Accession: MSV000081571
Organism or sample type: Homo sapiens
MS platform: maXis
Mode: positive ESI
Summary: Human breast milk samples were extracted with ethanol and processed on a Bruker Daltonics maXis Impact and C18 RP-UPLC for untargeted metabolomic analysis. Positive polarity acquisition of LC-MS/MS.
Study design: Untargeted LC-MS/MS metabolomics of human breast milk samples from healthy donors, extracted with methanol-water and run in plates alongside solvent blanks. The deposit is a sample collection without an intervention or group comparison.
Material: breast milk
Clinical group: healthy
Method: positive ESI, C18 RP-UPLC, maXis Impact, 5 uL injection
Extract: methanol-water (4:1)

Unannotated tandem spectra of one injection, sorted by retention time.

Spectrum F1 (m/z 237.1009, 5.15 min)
71.9509; 20
81.0016; 20
98.9777; 26
105.0309; 30
133.0277; 21
146.9771; 17
147.0037; 23
148.0726; 29
154.9698; 30
161.0038; 21
161.0942; 17
173.0470; 33
178.1197; 27
179.1263; 18
183.0697; 77
197.0114; 27
201.0815; 38
207.0868; 18
215.0347; 36
219.0888; 247
219.1935; 20
220.0933; 39
234.0729; 22
237.1005; 1000

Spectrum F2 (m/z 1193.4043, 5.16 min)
183.1499; 345
211.1436; 543
226.1176; 1000
226.1558; 332
260.1082; 175
268.1290; 673
286.1392; 678
287.1437; 200
309.1570; 257
323.1685; 342
327.1681; 325
354.1779; 302
371.2291; 172
381.2161; 570
382.2131; 215
399.2236; 377
408.2560; 200
436.2563; 483
470.2388; 180
507.2224; 181
511.2872; 315
572.3273; 264
598.3013; 291
624.3719; 321
1059.6305; 277
1060.6061; 355
1143.6541; 280
1144.6740; 191

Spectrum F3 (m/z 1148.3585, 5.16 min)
120.0794; 148
155.1146; 238
183.1493; 558
197.1264; 311
198.1260; 158
203.1215; 461
211.1454; 344
226.1185; 1000
227.1227; 142
230.1128; 144
231.1156; 202
257.1211; 188
323.1711; 256
324.1719; 152
436.2521; 413
440.2477; 201
453.2448; 146
470.2473; 231
471.2509; 157
507.2252; 159
511.2895; 311
512.2897; 157
598.3027; 212
697.3679; 213
862.4736; 185
1059.6357; 166
1143.6453; 366
1144.6512; 185

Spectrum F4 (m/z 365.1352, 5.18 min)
168.9961; 68
183.0658; 183
186.9922; 52
206.0646; 53
208.0841; 50
214.9135; 49
219.0864; 234
232.9426; 49
233.0452; 60
235.0903; 52
237.0999; 1000
238.1078; 140
253.0827; 58
255.1138; 235
257.1074; 56
263.0578; 61
306.9935; 64
307.9570; 48
331.0700; 48

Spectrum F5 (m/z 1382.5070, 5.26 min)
183.1486; 251
211.1441; 300
226.1176; 494
244.1649; 542
268.1647; 511
340.1629; 300
367.2324; 440
410.2395; 574
453.2451; 518
460.2180; 354
465.2124; 403
473.2388; 336
480.3163; 309
523.3210; 265
566.3320; 425
578.2972; 624
579.2947; 255
584.3047; 341
682.3668; 393
736.3618; 375
776.4668; 290
1167.6074; 509
1168.6063; 296
1284.7042; 483
1285.7041; 289
1363.7242; 1000
1364.7264; 792
1365.7301; 382

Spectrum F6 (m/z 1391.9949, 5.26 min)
185.0915; 234
211.1444; 266
226.1199; 795
244.1651; 582
249.1589; 303
268.1636; 257
340.1891; 235
367.2328; 351
410.2437; 269
460.2194; 770
461.2243; 295
473.2402; 361
480.3129; 260
578.3049; 262
584.3013; 415
584.8104; 535
585.3098; 263
682.3616; 319
683.3779; 303
736.3704; 586
737.3707; 364
942.4946; 309
961.4706; 370
1167.6028; 334
1363.7262; 1000
1364.7471; 661
1365.7324; 269
1366.7430; 259

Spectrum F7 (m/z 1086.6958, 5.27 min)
169.1349; 245
183.1483; 463
198.1221; 315
211.1421; 374
226.1180; 1000
257.1247; 238
268.1289; 627
286.1417; 482
323.1702; 471
327.1692; 261
339.2038; 244
354.1768; 269
371.2249; 252
381.2107; 601
399.2243; 514
408.2606; 204
426.2354; 209
436.2571; 565
453.2464; 205
511.2888; 309
572.8278; 199
598.3025; 276
624.3709; 536
697.3687; 248
784.9457; 203
862.4797; 275
946.5349; 218
1059.6108; 219

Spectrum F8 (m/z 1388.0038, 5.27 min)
169.0947; 311
183.1473; 373
211.1443; 248
226.1176; 494
244.1661; 402
245.1273; 212
268.1664; 302
349.1890; 252
367.2345; 233
410.2385; 623
460.2192; 375
465.2131; 220
473.2356; 406
480.3209; 378
566.3259; 258
578.2966; 234
584.3140; 335
584.8052; 201
682.3688; 391
736.3713; 495
737.3685; 288
739.4112; 234
1167.6075; 373
1285.6975; 252
1286.7113; 215
1363.7305; 1000
1364.7322; 774
1365.7379; 387

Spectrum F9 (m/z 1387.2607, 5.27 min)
183.1481; 277
211.1443; 434
226.1180; 975
244.1650; 341
268.1644; 433
282.1809; 368
340.1681; 380
367.2344; 658
410.2395; 373
460.2159; 596
465.2148; 380
473.2398; 433
578.3001; 401
584.3077; 320
584.8126; 319
677.3967; 317
682.3743; 442
682.8753; 377
736.3621; 540
922.5131; 360
1167.6071; 444
1168.6064; 397
1169.6135; 274
1284.6956; 362
1285.6962; 310
1363.7307; 1000
1364.7310; 835
1365.7340; 594

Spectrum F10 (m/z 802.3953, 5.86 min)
147.1185; 34
172.0042; 35
211.1444; 35
220.0343; 280
221.0401; 42
226.1195; 57
250.0486; 56
268.0584; 37
286.0682; 61
290.9365; 36
294.0840; 36
301.1866; 43
337.2736; 1000
338.2797; 342
388.9977; 55
430.1140; 72
437.2019; 54
466.1362; 50
499.4081; 38
556.3011; 75
557.3246; 66
626.8131; 44
657.5439; 37
687.8787; 35
738.4694; 38
756.2997; 40
766.3792; 35
802.3977; 40

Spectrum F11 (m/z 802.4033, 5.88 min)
104.0602; 37
109.1115; 35
115.0849; 42
120.0815; 33
140.0612; 33
152.0703; 41
179.1402; 57
211.1171; 34
220.0334; 184
252.0723; 45
268.0547; 70
333.0728; 35
337.2728; 1000
338.2795; 157
339.2813; 60
357.1457; 32
430.1070; 42
437.1870; 52
448.1161; 68
466.1375; 60
521.4262; 34
556.3168; 34
561.0884; 43
598.3683; 37
621.0013; 34
622.0087; 66
733.1993; 32
784.3756; 36

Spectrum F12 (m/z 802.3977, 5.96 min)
106.0629; 28
122.0575; 37
140.0680; 42
152.0702; 144
188.0900; 62
206.1016; 35
220.0363; 207
250.0451; 28
337.2718; 1000
338.2772; 130
339.2799; 48
386.1639; 40
460.2840; 33
478.2886; 62
538.2913; 169
539.3022; 54
556.3021; 545
557.3080; 223
558.3033; 68
568.3019; 30
586.3119; 113
587.3149; 54
604.3243; 83
605.3414; 25
766.3845; 57
767.3905; 30
784.3765; 42
802.3922; 53
